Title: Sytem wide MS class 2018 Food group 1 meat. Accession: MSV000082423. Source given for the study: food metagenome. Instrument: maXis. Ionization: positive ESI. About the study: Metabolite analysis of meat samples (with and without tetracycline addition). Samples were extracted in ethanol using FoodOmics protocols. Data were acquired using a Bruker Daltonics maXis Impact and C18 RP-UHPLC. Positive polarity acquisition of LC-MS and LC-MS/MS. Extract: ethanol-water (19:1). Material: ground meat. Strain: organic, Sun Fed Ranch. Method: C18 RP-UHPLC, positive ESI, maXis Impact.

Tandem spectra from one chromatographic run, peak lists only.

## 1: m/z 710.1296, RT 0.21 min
[72.080, 118]
[89.109, 267]
[110.070, 52]
[156.076, 124]
[181.109, 47]
[210.087, 143]
[227.113, 999]
[228.114, 145]
[241.129, 801]
[242.133, 81]
[249.096, 417]
[250.097, 64]
[265.069, 293]
[266.070, 42]
[271.078, 161]
[287.053, 222]
[303.025, 73]
[305.022, 40]
[467.202, 45]
[475.189, 108]
[481.213, 41]
[489.204, 46]
[497.175, 161]
[498.173, 56]
[513.143, 75]
[535.130, 58]

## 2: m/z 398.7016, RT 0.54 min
[70.066, 83]
[72.082, 175]
[110.071, 999]
[111.078, 75]
[118.086, 103]
[127.085, 274]
[143.120, 77]
[150.068, 82]
[155.081, 286]
[159.093, 74]
[167.092, 377]
[178.061, 187]
[183.112, 133]
[187.109, 59]
[195.087, 429]
[212.113, 104]
[217.073, 61]
[220.120, 61]
[229.116, 118]
[234.098, 64]
[238.130, 97]
[245.114, 199]
[248.115, 192]
[252.109, 126]
[266.125, 328]
[269.138, 116]
[280.104, 84]
[295.154, 60]
[305.137, 79]
[317.133, 77]
[323.146, 234]
[324.150, 69]
[337.197, 73]
[340.171, 127]
[365.195, 72]
[380.167, 69]

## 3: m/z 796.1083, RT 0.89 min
[118.066, 129]
[130.068, 52]
[157.075, 198]
[158.059, 106]
[175.086, 999]
[176.089, 103]
[622.028, 308]
[623.047, 49]

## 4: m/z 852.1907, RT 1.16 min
[72.082, 70]
[116.070, 48]
[132.102, 36]
[185.164, 28]
[229.153, 147]
[231.169, 999]
[232.173, 175]
[233.177, 36]
[622.028, 850]
[623.035, 165]

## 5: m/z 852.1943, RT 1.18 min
[72.082, 127]
[116.070, 41]
[132.100, 82]
[229.156, 144]
[231.171, 999]
[232.172, 154]
[622.030, 864]
[623.032, 124]

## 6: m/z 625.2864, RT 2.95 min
[393.970, 32]
[413.978, 21]
[455.985, 22]
[475.992, 29]
[477.989, 50]
[540.005, 126]
[541.007, 30]
[558.018, 46]
[622.029, 999]
[623.031, 268]

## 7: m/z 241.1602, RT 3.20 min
[83.061, 31]
[86.095, 33]
[93.046, 68]
[94.053, 34]
[95.061, 40]
[110.071, 999]
[111.076, 34]
[138.068, 39]
[153.140, 73]
[156.073, 45]
[161.094, 28]
[164.118, 97]
[166.060, 92]
[178.133, 147]
[209.141, 55]
[223.155, 32]
[234.121, 44]
[239.174, 101]

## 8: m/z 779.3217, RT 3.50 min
[143.118, 326]
[171.114, 150]
[175.088, 169]
[187.072, 181]
[203.078, 118]
[221.091, 999]
[222.096, 107]
[258.145, 104]
[260.088, 154]
[302.100, 78]
[314.114, 76]
[332.119, 320]
[350.134, 136]
[351.138, 65]
[361.130, 115]
[371.121, 161]
[373.170, 123]
[389.132, 326]
[402.197, 84]
[407.161, 78]
[428.144, 110]
[430.194, 117]
[446.149, 65]
[504.177, 76]
[514.220, 71]
[522.182, 154]
[531.241, 216]
[532.246, 127]
[541.222, 207]
[542.228, 111]
[559.235, 495]
[560.239, 205]
[591.201, 84]
[609.215, 294]
[761.308, 257]
[779.322, 526]

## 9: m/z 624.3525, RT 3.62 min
[157.097, 33]
[185.091, 36]
[301.151, 21]
[393.971, 27]
[455.988, 24]
[475.992, 28]
[477.987, 56]
[540.006, 127]
[558.017, 46]
[622.029, 999]

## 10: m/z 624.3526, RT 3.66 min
[185.092, 22]
[393.970, 22]
[455.988, 24]
[475.992, 27]
[477.989, 48]
[540.006, 118]
[558.016, 47]
[622.029, 999]

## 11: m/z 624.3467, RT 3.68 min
[393.970, 22]
[455.987, 20]
[475.994, 26]
[477.989, 43]
[540.006, 119]
[558.015, 44]
[622.029, 999]

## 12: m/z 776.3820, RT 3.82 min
[116.072, 48]
[183.148, 73]
[185.091, 56]
[211.145, 126]
[217.117, 97]
[298.174, 81]
[300.119, 442]
[301.123, 59]
[344.143, 110]
[413.206, 236]
[414.204, 71]
[419.186, 109]
[420.194, 84]
[433.171, 54]
[447.185, 221]
[475.185, 69]
[504.205, 48]
[520.239, 52]
[530.223, 130]
[531.234, 70]
[532.280, 261]
[548.236, 220]
[549.242, 70]
[560.272, 352]
[561.276, 88]
[615.318, 53]
[616.298, 52]
[617.291, 50]
[633.324, 94]
[634.326, 50]
[643.305, 175]
[644.311, 91]
[661.324, 360]
[662.321, 155]
[663.307, 99]
[776.385, 999]
